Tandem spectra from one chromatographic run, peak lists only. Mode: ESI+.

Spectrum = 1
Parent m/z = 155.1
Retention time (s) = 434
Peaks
72.9 443
95.0 50
109.0 105
113.1 53
113.9 171
127.0 100
134.0 82
137.0 368
138.0 65
155.1 1000
$$$$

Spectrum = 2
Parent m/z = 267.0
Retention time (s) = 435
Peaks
185.2 113
198.5 164
199.1 105
207.8 117
220.9 893
225.2 239
225.9 448
238.0 126
249.1 1000
267.1 124
$$$$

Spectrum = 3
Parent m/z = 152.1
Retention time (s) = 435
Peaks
107.9 439
110.0 240
111.0 559
124.0 248
130.9 302
131.5 540
133.9 504
134.9 1000
140.3 356
152.0 336
$$$$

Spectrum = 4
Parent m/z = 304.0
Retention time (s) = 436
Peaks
157.2 197
229.9 170
232.3 175
248.5 328
255.1 249
262.9 1000
264.9 192
267.8 179
286.0 394
297.5 253
$$$$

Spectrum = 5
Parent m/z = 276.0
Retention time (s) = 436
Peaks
197.1 143
220.1 71
230.0 72
233.8 94
234.9 1000
240.8 169
245.2 96
251.6 159
252.9 98
276.3 110
$$$$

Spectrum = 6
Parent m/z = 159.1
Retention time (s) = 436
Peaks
64.8 228
96.8 956
107.0 196
114.0 1000
116.9 705
117.9 811
137.9 215
138.5 234
141.1 729
159.2 528
$$$$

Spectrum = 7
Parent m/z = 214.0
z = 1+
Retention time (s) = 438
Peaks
88.0 161
114.1 173
157.9 1000
167.8 206
172.4 186
172.9 726
195.2 168
196.1 806
197.2 199
214.3 179
$$$$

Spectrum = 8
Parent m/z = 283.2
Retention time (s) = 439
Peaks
88.9 581
133.0 1000
133.9 50
151.2 49
177.0 715
195.1 145
211.2 50
221.2 53
239.1 150
265.1 237
$$$$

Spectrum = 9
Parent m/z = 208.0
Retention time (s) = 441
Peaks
137.2 216
149.1 200
165.0 103
166.9 1000
184.4 92
185.0 405
190.0 405
191.0 276
196.4 79
207.9 227
$$$$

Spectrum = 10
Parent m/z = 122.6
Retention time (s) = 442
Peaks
68.9 261
81.9 156
95.1 481
101.5 697
104.0 1000
105.0 874
106.1 127
110.0 401
116.4 422
122.9 426
$$$$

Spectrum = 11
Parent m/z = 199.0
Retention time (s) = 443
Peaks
69.0 339
83.0 585
92.9 293
95.0 297
97.0 624
107.0 321
121.1 286
157.9 642
189.5 351
199.1 1000
$$$$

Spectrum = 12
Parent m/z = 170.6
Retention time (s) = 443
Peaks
71.9 172
88.9 1000
129.9 41
149.9 70
152.0 70
153.0 82
$$$$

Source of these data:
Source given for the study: sea water
MS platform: TSQ Vantage (Thermo Scientific)
Setting: coastal bay, surface water
Material: surface seawater
Method: reverse phase LC, TSQ Vantage SRM, ESI
Dataset: MetaboLights MTBLS293 - GNPS Metabolites from surface seawater collected in Narragansett Bay
Tags: sea water
